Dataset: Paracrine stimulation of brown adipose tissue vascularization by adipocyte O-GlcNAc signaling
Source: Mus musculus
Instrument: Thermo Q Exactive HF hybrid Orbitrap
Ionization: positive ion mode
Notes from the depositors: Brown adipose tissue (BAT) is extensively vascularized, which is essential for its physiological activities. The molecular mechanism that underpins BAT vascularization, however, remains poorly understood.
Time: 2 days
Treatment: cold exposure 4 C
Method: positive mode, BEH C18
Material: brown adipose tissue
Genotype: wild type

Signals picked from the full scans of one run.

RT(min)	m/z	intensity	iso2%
12.67	229.1412	1.1e7	-
12.67	118.9792	9.9e6	98
12.67	130.9878	7.3e6	38
12.67	136.9543	6.8e6	-
12.68	129.0304	1.9e7	-
12.68	98.9615	7.9e6	37
12.68	145.9546	6.5e6	17
12.69	120.9794	7.1e6	-
12.70	87.0805	4.8e7	-
12.70	175.9855	8.9e6	-
12.73	73.0649	2.8e7	-
12.75	84.9599	3.9e7	-
12.75	73.0650	2.8e7	-
12.75	141.9589	2.8e7	-
12.75	87.0806	5.0e7	-
12.76	116.9861	3.2e7	-
12.77	176.9847	8.3e6	-
12.79	73.0649	3.1e7	-
12.79	101.0963	1.4e7	-
12.79	75.0442	1.3e7	-
12.79	127.0348	1.1e7	-
12.79	142.9496	8.2e6	-
12.80	87.0806	5.3e7	-
12.80	129.0304	2.3e7	-
12.80	140.9527	1.4e7	-
12.80	149.9530	8.3e6	-
12.80	141.0504	6.5e6	-
12.80	144.9484	6.1e6	-
12.82	116.9861	1.6e7	-
12.83	229.1412	1.0e7	-
12.83	164.9847	1.0e7	-
12.83	132.9584	3.9e7	-
12.83	127.0348	3.0e7	68
12.83	73.0649	2.9e7	-
12.83	141.9588	2.9e7	-
12.83	101.0962	1.4e7	-
12.83	134.9588	1.3e7	-
12.83	75.0442	1.3e7	-
12.83	155.0297	7.7e6	-
12.85	87.0806	4.4e7	-
12.85	127.0348	3.3e7	62
12.85	141.0504	1.6e7	-
12.85	143.9592	1.3e7	-
12.85	123.0034	1.2e7	-
12.86	166.9851	1.0e7	-
12.87	140.9527	3.2e7	60
12.87	84.9598	3.1e7	-
12.87	149.9530	1.9e7	59
12.87	144.9484	1.3e7	-
12.87	172.9790	7.7e6	59
12.87	153.9487	7.6e6	3
12.88	131.9616	8.8e6	-
12.89	84.9599	3.0e7	-
12.90	139.0548	8.8e6	-
12.90	84.9598	2.4e7	-
12.91	132.9584	2.8e7	-
12.91	141.9588	1.8e7	-
12.92	125.0391	9.7e6	-
12.92	104.9635	7.5e6	-
12.94	149.9976	1.7e7	1
12.95	119.9870	6.8e6	-
12.96	168.0081	1.2e7	1
12.99	131.9506	6.1e6	-
13.00	163.9768	4.5e7	1
13.01	141.9588	9.8e6	-
13.01	149.9612	8.5e6	-
13.02	131.9506	6.3e6	-
13.04	181.9874	6.6e6	-
13.06	149.9612	9.0e6	-
13.17	141.9588	9.5e6	-
13.19	172.9772	1.1e7	-
13.23	172.9772	1.2e7	-
13.23	141.9588	9.3e6	-
13.36	149.9612	6.3e6	-
13.39	141.9589	7.6e6	-
13.74	141.9589	7.3e6	-
13.83	141.9588	7.3e6	-
13.86	141.9589	7.0e6	-
13.91	141.9590	6.9e6	-
13.98	141.9589	6.9e6	-
14.33	141.9588	6.5e6	-
14.44	141.9589	6.3e6	-
14.54	141.9589	6.0e6	-
14.78	141.9588	6.0e6	-
14.88	141.9588	6.1e6	-
14.95	141.9588	5.8e6	-
